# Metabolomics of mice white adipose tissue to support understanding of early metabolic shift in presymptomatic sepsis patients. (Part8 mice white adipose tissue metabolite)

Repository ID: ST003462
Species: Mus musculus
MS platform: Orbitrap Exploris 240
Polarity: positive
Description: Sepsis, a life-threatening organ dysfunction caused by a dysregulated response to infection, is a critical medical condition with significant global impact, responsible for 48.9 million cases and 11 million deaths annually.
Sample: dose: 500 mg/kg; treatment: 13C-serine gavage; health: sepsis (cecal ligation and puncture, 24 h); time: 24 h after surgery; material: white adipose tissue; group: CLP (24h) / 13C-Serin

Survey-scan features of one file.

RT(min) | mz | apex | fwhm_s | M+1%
8.83 | 581.232 | 6.6e5 | 5 | -
8.83 | 316.321 | 6.4e5 | 3 | -
8.83 | 868.654 | 5.8e5 | 3 | 56
8.83 | 267.172 | 5.5e5 | 4 | -
8.83 | 878.546 | 4.4e5 | 3 | -
8.83 | 856.674 | 3.7e5 | 3 | -
8.83 | 431.319 | 3.4e5 | 3 | -
8.83 | 635.151 | 3.0e5 | 4 | -
8.83 | 341.278 | 2.8e5 | 3 | -
8.83 | 901.535 | 2.3e5 | 3 | -
8.84 | 778.598 | 1.0e6 | 3 | 51
8.84 | 451.276 | 9.8e5 | 6 | -
8.84 | 603.213 | 2.1e5 | 5 | -
8.85 | 257.211 | 1.2e6 | 3 | 17
8.85 | 366.285 | 8.2e5 | 3 | -
8.85 | 349.258 | 6.7e5 | 5 | -
8.86 | 310.311 | 1.4e6 | 12 | 21
8.86 | 387.215 | 6.6e5 | 3 | -
8.86 | 310.201 | 2.8e5 | 3 | -
8.87 | 335.126 | 1.1e6 | 3 | 19
8.87 | 248.258 | 5.1e5 | 3 | -
8.87 | 265.216 | 5.0e5 | 3 | -
8.87 | 239.070 | 3.3e5 | 3 | -
8.87 | 207.174 | 1.8e5 | 18 | -
8.88 | 195.102 | 6.1e5 | 3 | -
8.88 | 87.084 | 2.1e5 | 20 | -
8.88 | 177.091 | 2.0e5 | 3 | -
8.89 | 266.209 | 1.2e6 | 3 | -
8.89 | 269.248 | 4.8e5 | 5 | 23
8.89 | 223.097 | 3.5e5 | 3 | -
8.90 | 332.293 | 2.6e5 | 7 | -
8.90 | 309.119 | 2.5e5 | 3 | -
8.90 | 445.276 | 1.7e5 | 3 | -
8.91 | 115.039 | 1.6e5 | 9 | -
8.92 | 383.204 | 7.5e5 | 3 | -
8.92 | 381.298 | 3.1e5 | 13 | -
8.92 | 374.326 | 2.1e5 | 3 | -
8.94 | 129.055 | 6.7e5 | 4 | -
8.94 | 203.128 | 4.1e5 | 4 | -
8.94 | 281.173 | 3.6e5 | 3 | -
8.94 | 217.143 | 3.4e5 | 4 | -
8.94 | 378.249 | 3.0e5 | 3 | -
8.94 | 143.070 | 2.8e5 | 8 | -
8.94 | 111.044 | 1.9e5 | 7 | -
8.94 | 683.294 | 1.9e5 | 13 | -
8.95 | 167.055 | 1.2e6 | 3 | -
8.95 | 222.183 | 1.1e6 | 4 | 12
8.95 | 371.101 | 1.1e6 | 3 | 29
8.95 | 298.082 | 8.9e5 | 4 | -
8.95 | 299.062 | 6.7e5 | 3 | 19
8.95 | 299.079 | 5.8e5 | 3 | -
8.95 | 149.045 | 4.7e5 | 3 | -
8.95 | 411.094 | 3.7e5 | 3 | 36
8.95 | 181.071 | 3.6e5 | 3 | -
8.95 | 163.061 | 3.3e5 | 3 | -
8.95 | 281.051 | 2.5e5 | 3 | -
8.95 | 224.063 | 2.4e5 | 3 | -
8.95 | 225.061 | 2.2e5 | 3 | -
8.97 | 209.190 | 1.7e5 | 10 | -
8.98 | 227.201 | 6.3e5 | 4 | -
8.98 | 241.216 | 5.6e5 | 5 | -
8.98 | 181.049 | 3.9e5 | 3 | -
8.98 | 317.115 | 3.9e5 | 3 | -
8.98 | 281.209 | 3.3e5 | 4 | -
8.98 | 310.201 | 2.2e5 | 3 | -
8.98 | 330.210 | 2.1e5 | 6 | -
8.99 | 233.211 | 4.4e5 | 4 | -
8.99 | 359.290 | 3.2e5 | 4 | -
9.00 | 332.331 | 2.8e5 | 4 | -
9.01 | 129.055 | 4.3e5 | 5 | -
9.02 | 399.235 | 6.4e5 | 4 | -
9.02 | 277.237 | 3.4e5 | 3 | -
9.02 | 359.243 | 3.2e5 | 4 | -
9.03 | 293.209 | 2.0e5 | 5 | -
9.05 | 271.227 | 1.4e6 | 5 | 19
9.05 | 285.242 | 8.1e5 | 5 | 19
9.06 | 659.482 | 2.1e5 | 26 | -
9.06 | 100.112 | 1.6e5 | 14 | -
9.06 | 115.039 | 1.6e5 | 10 | -
9.07 | 275.222 | 7.1e5 | 4 | -
9.07 | 233.190 | 5.0e5 | 3 | -
9.07 | 183.174 | 2.2e5 | 5 | -
9.07 | 399.179 | 1.9e5 | 3 | -
9.08 | 275.258 | 9.0e5 | 4 | -
9.08 | 292.285 | 8.4e5 | 4 | -
9.08 | 397.236 | 6.5e5 | 6 | 17
9.08 | 355.215 | 4.2e5 | 3 | -
9.08 | 406.297 | 2.8e5 | 5 | -
9.08 | 415.247 | 2.7e5 | 5 | -
9.08 | 316.321 | 1.9e5 | 3 | -
9.09 | 97.076 | 1.2e6 | 333 | -
9.09 | 719.492 | 7.1e5 | 3 | 39
9.09 | 392.281 | 6.2e5 | 5 | -
9.09 | 357.244 | 5.3e5 | 4 | -
9.09 | 375.255 | 3.5e5 | 5 | -
9.09 | 727.479 | 2.1e5 | 3 | -
9.09 | 131.070 | 1.9e5 | 6 | -
9.10 | 411.253 | 2.3e5 | 4 | -
9.10 | 659.983 | 1.8e5 | 24 | -
9.11 | 426.298 | 2.3e5 | 3 | -
9.12 | 297.082 | 1.2e6 | 4 | -
9.12 | 321.167 | 7.3e5 | 3 | -
9.12 | 299.062 | 3.9e5 | 4 | -
9.12 | 298.082 | 2.5e5 | 3 | -
9.13 | 200.201 | 1.3e6 | 5 | 16
9.13 | 592.128 | 2.6e5 | 3 | -
9.14 | 363.320 | 7.1e5 | 3 | 26
9.14 | 421.323 | 5.8e5 | 3 | 32
9.14 | 345.309 | 1.6e5 | 3 | -
9.18 | 510.319 | 1.6e5 | 3 | -
9.19 | 247.227 | 8.4e5 | 7 | 12
9.20 | 421.223 | 1.4e6 | 3 | 23
9.20 | 416.268 | 1.3e6 | 3 | 19
9.20 | 319.284 | 1.0e6 | 3 | 23
9.20 | 459.179 | 1.0e6 | 3 | 23
9.20 | 423.241 | 6.0e5 | 4 | 24
9.20 | 326.378 | 3.7e5 | 4 | 23
9.20 | 467.205 | 3.0e5 | 4 | -
9.20 | 445.224 | 2.2e5 | 4 | -
9.20 | 528.411 | 2.0e5 | 8 | -
9.20 | 458.181 | 1.8e5 | 3 | -
9.20 | 572.436 | 1.6e5 | 6 | -
9.21 | 291.253 | 1.3e6 | 6 | 15
9.21 | 308.280 | 5.3e5 | 9 | 19
9.21 | 387.274 | 2.7e5 | 5 | -
9.21 | 484.385 | 2.4e5 | 9 | -
9.21 | 213.185 | 2.3e5 | 4 | -
9.21 | 341.267 | 1.7e5 | 3 | -
9.22 | 335.279 | 5.3e5 | 9 | 20
9.22 | 352.306 | 5.2e5 | 9 | 22
9.22 | 396.332 | 3.9e5 | 5 | -
9.22 | 255.232 | 3.5e5 | 12 | -
9.23 | 273.185 | 1.4e6 | 5 | 19
9.24 | 437.374 | 2.3e5 | 3 | 47
9.25 | 300.290 | 3.9e5 | 4 | -
9.26 | 394.280 | 1.2e6 | 5 | 21
9.26 | 301.218 | 4.2e5 | 4 | -
9.26 | 415.210 | 3.7e5 | 5 | -
9.26 | 746.508 | 2.6e5 | 5 | -
9.26 | 377.254 | 2.0e5 | 4 | -
9.26 | 321.148 | 1.9e5 | 3 | -
9.26 | 226.217 | 1.7e5 | 4 | -
9.26 | 788.149 | 1.6e5 | 5 | -
9.26 | 375.147 | 1.6e5 | 3 | -
9.28 | 292.248 | 1.4e6 | 4 | 14
9.28 | 468.308 | 6.0e5 | 4 | -
9.28 | 318.245 | 5.8e5 | 3 | -
9.28 | 579.404 | 5.2e5 | 3 | -
9.28 | 95.085 | 4.8e5 | 4 | -
9.28 | 574.449 | 4.8e5 | 3 | -
9.28 | 109.101 | 4.4e5 | 5 | -
9.28 | 323.200 | 4.0e5 | 4 | -
9.28 | 201.185 | 3.6e5 | 4 | -
9.28 | 372.347 | 3.4e5 | 3 | -
9.28 | 306.264 | 3.1e5 | 4 | -
9.28 | 332.261 | 2.5e5 | 3 | -
9.28 | 237.148 | 2.0e5 | 3 | -
9.28 | 337.216 | 1.8e5 | 4 | -
9.28 | 335.219 | 1.8e5 | 3 | -
9.28 | 215.201 | 1.8e5 | 3 | -
9.28 | 315.234 | 1.8e5 | 4 | -
9.28 | 165.164 | 1.6e5 | 3 | -
9.28 | 317.248 | 1.6e5 | 3 | -
9.29 | 487.231 | 1.3e6 | 4 | 27
9.29 | 465.249 | 1.2e6 | 4 | 25
9.29 | 363.311 | 9.0e5 | 4 | 24
9.29 | 310.238 | 4.9e5 | 3 | -
9.29 | 385.293 | 4.3e5 | 5 | -
9.29 | 637.468 | 2.2e5 | 21 | 114
9.29 | 394.353 | 1.7e5 | 4 | -
9.29 | 655.512 | 1.6e5 | 7 | -
9.30 | 268.227 | 1.1e6 | 4 | 19
9.30 | 191.179 | 9.4e5 | 5 | 18
9.30 | 503.205 | 4.5e5 | 4 | -
9.30 | 233.190 | 3.0e5 | 5 | -
9.30 | 645.466 | 1.8e5 | 12 | 59
9.31 | 492.309 | 3.3e5 | 5 | -
9.33 | 373.306 | 6.4e5 | 5 | 25
9.36 | 387.274 | 5.7e5 | 9 | 24
9.36 | 429.319 | 5.4e5 | 4 | 30
9.36 | 531.257 | 5.2e5 | 4 | -
9.36 | 407.337 | 1.8e5 | 3 | -
9.38 | 542.324 | 1.0e6 | 4 | 29
9.40 | 247.227 | 5.4e5 | 5 | -
9.41 | 377.346 | 7.7e5 | 11 | -
9.42 | 253.216 | 1.9e5 | 7 | -
9.42 | 450.298 | 1.6e5 | 7 | -
9.43 | 405.285 | 8.2e5 | 5 | 23
9.43 | 739.606 | 5.6e5 | 8 | 56
9.43 | 271.190 | 4.1e5 | 4 | -
9.43 | 288.217 | 2.3e5 | 3 | -
9.43 | 623.453 | 1.7e5 | 11 | 82
9.44 | 719.446 | 2.9e5 | 5 | 93
9.44 | 473.345 | 2.6e5 | 3 | -
9.44 | 293.173 | 2.2e5 | 4 | -
9.44 | 741.459 | 2.0e5 | 7 | 62
9.44 | 364.227 | 1.9e5 | 4 | -
9.45 | 390.358 | 5.3e5 | 10 | 28
9.45 | 697.432 | 4.6e5 | 7 | 89
9.45 | 344.227 | 3.4e5 | 14 | -
